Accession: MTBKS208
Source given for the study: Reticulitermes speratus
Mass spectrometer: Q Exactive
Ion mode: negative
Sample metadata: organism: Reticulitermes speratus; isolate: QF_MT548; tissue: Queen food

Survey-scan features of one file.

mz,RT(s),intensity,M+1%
535.796,1755,1.9e5,-
470.786,1755,1.8e5,-
503.785,1755,1.5e5,-
623.753,1755,1.5e5,-
366.908,1755,1.4e5,-
504.782,1755,1.2e5,-
549.752,1755,1.2e5,-
533.778,1755,1.1e5,22
348.862,1755,1.1e5,-
466.791,1755,1.1e5,-
352.856,1767,5.3e5,-
507.800,1767,1.7e5,33
658.719,1767,1.4e5,-
348.861,1767,1.4e5,-
366.908,1767,1.3e5,-
390.873,1767,1.0e5,-
231.932,1769,4.3e5,-
436.818,1769,1.3e5,-
420.844,1769,1.1e5,-
504.782,1769,1.1e5,-
352.856,1790,1.4e5,-
352.856,1800,3.5e5,-
348.861,1800,1.7e5,-
390.873,1800,1.1e5,-
249.979,1812,1.7e6,6
511.795,1812,1.6e6,-
235.927,1812,1.5e6,3
352.855,1812,1.2e6,-
231.932,1812,7.0e5,-
348.861,1812,6.5e5,-
507.801,1812,4.2e5,-
509.800,1812,3.3e5,24
390.873,1812,3.0e5,22
362.877,1812,2.7e5,26
366.908,1812,2.3e5,20
503.785,1812,1.9e5,-
436.818,1812,1.1e5,-
233.931,1812,1.1e5,-
432.823,1812,1.1e5,-
247.984,1812,1.1e5,-
416.849,1812,9.8e4,-
420.843,1812,9.8e4,-
500.787,1823,3.5e6,-
502.783,1823,1.3e6,-
352.856,1823,9.0e5,-
507.801,1823,3.6e5,-
348.861,1823,3.2e5,-
509.801,1823,3.2e5,-
390.873,1823,2.9e5,-
362.878,1823,2.0e5,20
366.908,1823,1.9e5,-
504.782,1823,1.9e5,-
350.860,1823,1.2e5,-
369.340,1826,3.5e5,25
469.784,1838,3.9e5,-
352.856,1838,2.1e5,-
352.856,1868,1.7e5,-
348.861,1868,1.1e5,-
745.556,1875,9.8e4,42
352.855,1898,4.7e5,-
507.801,1898,1.9e5,-
504.782,1898,1.5e5,-
390.873,1898,1.4e5,-
348.861,1903,1.8e5,-
383.355,1914,1.3e6,27
451.343,1914,1.5e5,28
467.317,1916,1.6e5,24
776.550,1949,1.2e5,44
688.497,1960,1.1e5,40
861.556,1966,1.5e5,46
469.784,1978,6.0e5,-
231.932,1978,4.4e5,-
557.837,1978,3.2e5,-
352.856,1978,2.3e5,-
390.873,1978,2.2e5,22
465.790,1978,1.7e5,-
315.895,1978,1.3e5,-
299.920,1978,1.3e5,13
383.883,1978,1.2e5,-
348.861,1978,1.1e5,-
362.878,1978,1.1e5,-
688.497,1982,2.2e5,41
352.856,1986,3.1e5,8
507.801,1986,1.6e5,-
348.861,1986,1.4e5,-
390.873,1986,1.3e5,-
660.714,1986,1.0e5,-
584.750,1986,1.0e5,-
500.788,1988,1.1e6,13
498.788,1988,5.3e5,-
511.795,1988,5.1e5,-
539.791,1988,3.7e5,22
496.793,1988,2.0e5,-
553.843,1988,1.8e5,-
802.566,1988,1.3e5,44
509.800,1988,1.0e5,-
397.371,2000,2.0e5,27
500.787,2005,9.6e5,13
511.795,2005,3.7e5,22
539.791,2005,3.1e5,22
498.789,2005,2.7e5,12
469.784,2005,2.7e5,9
352.856,2005,2.0e5,8
557.837,2005,1.7e5,18
496.793,2005,1.5e5,23
553.843,2005,1.4e5,30
465.790,2005,1.2e5,18
584.750,2005,1.0e5,-
507.801,2005,1.0e5,32
828.582,2010,4.2e5,44
714.513,2024,1.1e5,41
500.788,2027,1.4e5,-
740.529,2043,1.1e6,45
824.490,2043,1.6e5,45
808.517,2043,1.4e5,47
500.788,2048,1.1e6,-
511.795,2048,4.2e5,-
502.783,2048,3.9e5,16
352.856,2048,1.8e5,5
465.789,2048,1.6e5,-
507.801,2048,1.4e5,21
500.788,2064,1.6e6,-
249.979,2064,1.5e6,5
235.927,2064,1.3e6,3
231.932,2064,8.1e5,-
511.795,2064,7.7e5,23
539.791,2064,5.8e5,-
469.784,2064,5.8e5,-
352.856,2064,5.8e5,-
348.861,2064,4.6e5,-
498.788,2064,4.4e5,-
557.837,2064,4.2e5,-
390.873,2064,2.2e5,-
509.800,2064,1.5e5,-
362.878,2064,1.5e5,28
299.921,2064,1.5e5,-
315.895,2064,1.4e5,-
366.908,2064,1.4e5,-
370.005,2064,1.2e5,-
233.932,2064,1.1e5,-
432.823,2064,1.1e5,-
247.984,2064,1.0e5,-
436.818,2064,1.0e5,-
411.387,2079,4.5e5,26
804.582,2083,7.3e5,49
888.543,2083,1.0e5,42
500.788,2089,7.8e5,-
511.795,2089,3.2e5,-
498.789,2089,2.4e5,-
352.856,2089,1.8e5,-
507.801,2089,1.0e5,-
830.597,2104,8.2e5,53
914.559,2104,1.1e5,60
352.856,2110,1.2e5,-
716.529,2116,5.4e5,45
742.544,2134,1.0e6,46
826.506,2134,1.4e5,40
810.532,2134,1.0e5,49
502.783,2152,4.6e5,-
352.855,2152,2.5e5,-
509.801,2152,1.0e5,34
742.545,2154,2.0e5,51
500.787,2173,2.3e5,-
500.788,2181,5.4e5,13
469.784,2181,3.7e5,-
557.837,2181,2.3e5,-
511.795,2181,2.1e5,-
498.789,2181,1.6e5,-
352.856,2181,1.6e5,-
539.791,2181,1.4e5,-
498.788,2191,3.7e5,-
352.856,2191,1.7e5,-
496.793,2191,1.4e5,31
500.788,2194,9.8e5,13
469.784,2194,4.2e5,14
511.795,2194,3.5e5,23
539.791,2194,2.9e5,-
557.837,2194,2.6e5,-
553.843,2194,1.5e5,29
465.790,2194,1.2e5,-
584.750,2194,9.8e4,-
352.856,2203,1.2e5,-
832.613,2209,2.0e5,44
500.787,2216,1.4e6,-
511.795,2216,5.5e5,21
352.856,2216,2.0e5,-
509.801,2216,1.1e5,-
744.560,2236,4.9e5,45
498.788,2260,8.3e5,14
553.843,2260,3.6e5,23
496.793,2260,2.8e5,-
352.856,2260,2.6e5,9
507.801,2260,1.9e5,28
529.806,2260,1.4e5,-
525.811,2260,1.1e5,-
348.861,2260,1.0e5,-
660.714,2260,1.0e5,-
500.788,2265,1.5e6,13
511.795,2265,6.9e5,24
539.791,2265,5.9e5,22
